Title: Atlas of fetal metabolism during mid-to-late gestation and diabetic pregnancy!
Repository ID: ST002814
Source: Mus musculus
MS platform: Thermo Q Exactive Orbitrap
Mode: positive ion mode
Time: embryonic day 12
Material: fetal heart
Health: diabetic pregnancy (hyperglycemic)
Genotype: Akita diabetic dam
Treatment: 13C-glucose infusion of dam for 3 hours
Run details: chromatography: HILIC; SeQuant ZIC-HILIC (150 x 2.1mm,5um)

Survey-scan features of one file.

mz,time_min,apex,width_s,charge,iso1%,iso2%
274.9350,0.24,4.8e3,61,-,-,-
424.3612,0.29,4.9e3,58,-,-,-
234.1143,0.35,6.0e3,61,-,-,-
406.2014,0.35,4.5e3,27,-,-,-
427.1524,0.41,4.8e3,17,-,-,-
421.1715,0.52,5.3e3,21,-,-,-
315.1485,0.52,4.4e3,47,-,-,-
194.1532,0.64,5.6e3,41,-,-,-
155.1173,0.64,5.6e3,47,-,-,-
399.2108,0.64,5.0e3,58,-,-,-
141.1269,0.64,4.5e3,37,-,-,-
212.0902,0.69,1.0e5,55,-,-,-
388.3402,0.69,5.0e3,47,-,-,-
196.0161,0.75,1.5e4,44,-,-,-
278.2104,0.75,4.8e3,31,-,-,-
104.0670,0.75,4.6e3,34,-,-,-
222.1116,0.75,4.3e3,34,-,-,-
212.1786,0.80,2.8e4,17,-,-,-
234.0362,0.80,7.2e3,48,-,-,-
156.9901,0.80,7.1e3,41,-,-,-
212.1356,0.86,2.2e4,20,-,-,-
171.1198,0.86,7.9e3,27,-,-,-
422.1824,0.86,6.4e3,64,-,-,-
317.1527,0.86,5.1e3,47,-,-,-
339.6195,0.92,2.0e4,74,-,-,-
104.0987,0.92,6.2e3,30,-,-,-
234.1696,0.92,5.5e3,30,-,-,-
383.2026,0.92,5.1e3,37,-,-,-
155.1425,0.92,4.8e3,24,-,-,-
116.1069,0.92,4.7e3,30,-,-,-
319.1652,0.92,4.3e3,24,-,-,-
199.0960,0.92,4.2e3,61,-,-,-
212.1163,0.97,1.4e4,24,-,-,-
193.1428,0.97,5.9e3,34,-,-,-
294.1322,0.97,5.7e3,20,-,-,-
127.1115,0.97,5.6e3,24,-,-,-
299.1590,0.97,5.2e3,54,-,-,-
526.4290,0.97,4.9e3,55,-,-,-
215.1567,0.97,4.9e3,47,-,-,-
448.1445,0.97,4.7e3,34,-,-,-
118.0905,0.97,4.6e3,20,-,-,-
243.1945,0.97,4.2e3,24,-,-,-
212.0525,1.03,2.0e4,27,-,-,-
135.0801,1.03,4.1e3,20,-,-,-
188.9571,1.09,5.3e3,51,-,-,-
402.0399,1.09,5.0e3,61,-,-,-
154.9897,1.14,2.8e4,47,-,-,-
212.1109,1.14,1.1e4,30,-,-,-
171.1849,1.14,8.9e3,54,-,-,-
171.1199,1.14,8.4e3,17,-,-,-
212.1210,1.14,8.2e3,44,-,-,-
113.0960,1.14,5.7e3,41,-,-,-
225.1951,1.14,5.5e3,20,-,-,-
157.1331,1.14,5.2e3,20,-,-,-
204.1591,1.20,5.4e3,24,-,-,-
179.1061,1.20,4.8e3,17,-,-,-
224.0906,1.20,4.4e3,14,-,-,-
878.5645,1.46,2.1e5,11,-,-,-
85.5070,1.50,2.4e5,11,-,-,-
482.4037,1.50,2.0e5,8,-,-,-
778.5353,1.55,2.1e5,14,-,-,-
70.3159,1.59,2.1e5,11,-,-,-
149.0227,1.64,2.4e5,19,-,-,-
179.1424,1.64,2.0e5,39,-,-,-
97.1002,1.64,1.8e5,14,-,-,-
226.2157,1.68,2.3e5,16,-,-,-
336.3095,1.68,2.3e5,22,-,-,-
359.2529,1.68,2.3e5,16,-,-,-
404.1143,1.68,2.3e5,19,-,-,-
199.1797,1.68,2.0e5,30,-,-,-
239.1633,1.73,2.3e5,19,-,-,-
123.1165,1.77,2.4e5,30,-,-,-
213.1477,1.82,2.4e5,33,-,-,-
338.2655,1.86,2.0e5,22,-,-,-
262.1640,1.91,2.1e5,25,-,-,-
376.3406,1.91,1.9e5,48,-,-,-
239.1746,1.96,2.1e5,11,-,-,-
179.0628,1.96,2.1e5,11,-,-,-
125.0958,2.00,2.0e5,14,-,-,-
281.3185,2.00,1.4e5,14,-,-,-
144.1015,2.05,1.9e5,45,-,-,-
383.3252,2.05,1.9e5,39,-,-,-
181.0618,2.05,1.8e5,17,-,-,-
169.0853,2.05,1.3e5,21,-,-,-
509.2773,2.09,2.2e5,29,-,-,-
192.0684,2.09,1.6e5,49,-,-,-
325.3201,2.09,1.3e5,21,-,-,-
201.0820,2.14,1.7e5,9,-,-,-
273.2892,2.14,1.6e5,21,-,-,-
201.2037,2.14,1.2e5,15,-,-,-
353.2648,2.19,1.5e5,34,-,-,-
129.0907,2.19,9.5e4,24,-,-,-
246.2288,2.19,8.1e4,21,-,-,-
591.3619,2.19,7.3e4,43,-,-,-
172.0963,2.24,2.0e5,61,-,-,-
115.0752,2.24,1.1e5,31,-,-,-
327.3358,2.24,1.0e5,27,-,-,-
143.0811,2.24,1.0e5,28,-,-,-
245.1353,2.24,9.8e4,37,-,-,-
152.1065,2.24,8.4e4,25,-,-,-
198.0830,2.24,8.1e4,18,-,-,-
323.1089,2.24,6.7e4,31,-,-,-
381.2960,2.29,2.1e5,52,-,-,-
100.0759,2.29,1.5e5,30,-,-,-
86.0604,2.29,7.8e4,62,-,-,-
316.1743,2.29,6.0e4,40,-,-,-
175.0860,2.29,5.7e4,12,-,-,-
246.1327,2.29,5.7e4,44,-,-,-
132.1016,2.34,2.0e5,37,-,-,-
296.0977,2.34,1.8e5,37,-,-,-
340.2945,2.34,7.5e4,31,-,-,-
198.1118,2.34,6.4e4,25,-,-,-
425.1554,2.34,6.2e4,22,-,-,-
272.2938,2.39,2.0e5,43,-,-,-
385.3408,2.39,1.9e5,40,-,-,-
214.1542,2.39,8.8e4,37,-,-,-
157.0855,2.39,6.3e4,53,-,-,-
127.1115,2.39,5.4e4,22,-,-,-
240.1430,2.45,1.7e5,49,-,-,-
192.2313,2.45,1.2e5,22,-,-,-
120.0654,2.45,7.8e4,35,-,-,-
291.1904,2.45,4.8e4,38,-,-,-
223.1168,2.50,2.0e5,46,-,-,-
192.1337,2.50,1.1e5,13,-,-,-
204.0684,2.50,8.7e4,53,-,-,-
404.3257,2.50,8.1e4,16,-,-,-
207.1223,2.50,6.2e4,37,-,-,-
282.2476,2.50,5.1e4,31,-,-,-
83.0607,2.50,4.6e4,25,-,-,-
245.0988,2.55,6.6e4,31,-,-,-
141.0766,2.55,6.6e4,19,-,-,-
210.1332,2.55,5.9e4,35,-,-,-
197.0568,2.55,4.5e4,31,-,-,-
124.0521,2.55,4.2e4,25,-,-,-
144.9817,2.60,2.0e5,130,-,-,-
159.1124,2.60,1.4e5,44,-,-,-
142.0859,2.60,1.1e5,116,-,-,-
262.0232,2.60,1.0e5,44,-,-,-
154.9897,2.60,6.5e4,34,-,-,-
161.0916,2.60,5.5e4,35,-,-,-
112.0757,2.60,4.4e4,41,-,-,-
282.3425,2.60,4.4e4,19,-,-,-
609.3430,2.60,4.2e4,22,-,-,-
97.0398,2.66,9.0e4,22,-,-,-
154.0494,2.66,5.4e4,31,-,-,-
123.0400,2.66,5.3e4,28,-,-,-
486.2914,2.66,3.2e4,25,-,-,-
149.0805,2.66,3.2e4,34,-,-,-
250.0926,2.71,1.6e5,38,-,-,-
210.0789,2.71,1.1e5,41,-,-,-
188.0914,2.71,1.1e5,56,-,-,-
146.9799,2.71,9.0e4,107,-,-,-
166.1070,2.71,8.3e4,44,-,-,-
146.0718,2.71,6.0e4,53,-,-,-
212.0601,2.71,6.0e4,41,-,-,-
170.0920,2.71,4.9e4,31,-,-,-
332.3300,2.71,4.5e4,31,-,-,-
155.0810,2.71,4.1e4,31,-,-,-
148.0963,2.71,4.0e4,31,-,-,-
146.0266,2.71,3.6e4,37,-,-,-
245.1486,2.71,3.4e4,101,-,-,-
230.1016,2.71,2.3e4,28,-,-,-
380.0854,2.76,1.3e5,50,-,-,-
234.1328,2.76,1.1e5,71,-,-,-
212.1051,2.76,5.3e4,31,-,-,-
248.1690,2.76,4.5e4,201,-,-,-
256.0581,2.76,4.4e4,76,-,-,-
211.1434,2.76,4.0e4,50,-,-,-
247.1725,2.76,3.0e4,28,-,-,-
138.0546,2.81,9.2e4,59,-,-,-
139.0498,2.81,7.6e4,85,-,-,-
212.0836,2.81,6.3e4,25,-,-,-
261.1199,2.81,4.9e4,155,-,-,-
212.1762,2.81,3.8e4,57,-,-,-
216.0658,2.81,3.4e4,63,-,-,-
203.1021,2.81,3.3e4,57,-,-,-
282.4045,2.81,3.3e4,34,-,-,-
124.0392,2.86,1.9e5,47,-,-,-
219.0178,2.86,1.0e5,47,-,-,-
125.0707,2.86,6.3e4,278,-,-,-
252.1082,2.86,6.2e4,34,-,-,-
173.0805,2.86,2.9e4,82,-,-,-
196.1175,2.86,2.4e4,60,-,-,-
168.0651,2.91,1.1e5,34,-,-,-
118.1226,2.91,9.7e4,41,-,-,-
304.2987,2.91,7.9e4,50,-,-,-
232.1416,2.91,2.9e4,44,-,-,-
299.2569,2.91,2.8e4,25,-,-,-
538.5368,2.91,2.5e4,16,-,-,-
170.0807,2.97,2.1e5,53,-,-,-
140.0338,2.97,2.1e5,31,-,-,-
282.3341,2.97,6.0e4,44,-,-,-
280.3176,2.97,3.7e4,19,-,-,-
286.1022,2.97,3.4e4,41,-,-,-
163.0497,2.97,3.1e4,34,-,-,-
145.0967,2.97,2.9e4,25,-,-,-
462.1491,2.97,2.9e4,44,-,-,-
171.1373,2.97,2.5e4,120,-,-,-
446.1939,2.97,2.3e4,57,-,-,-
164.0664,2.97,2.3e4,130,-,-,-
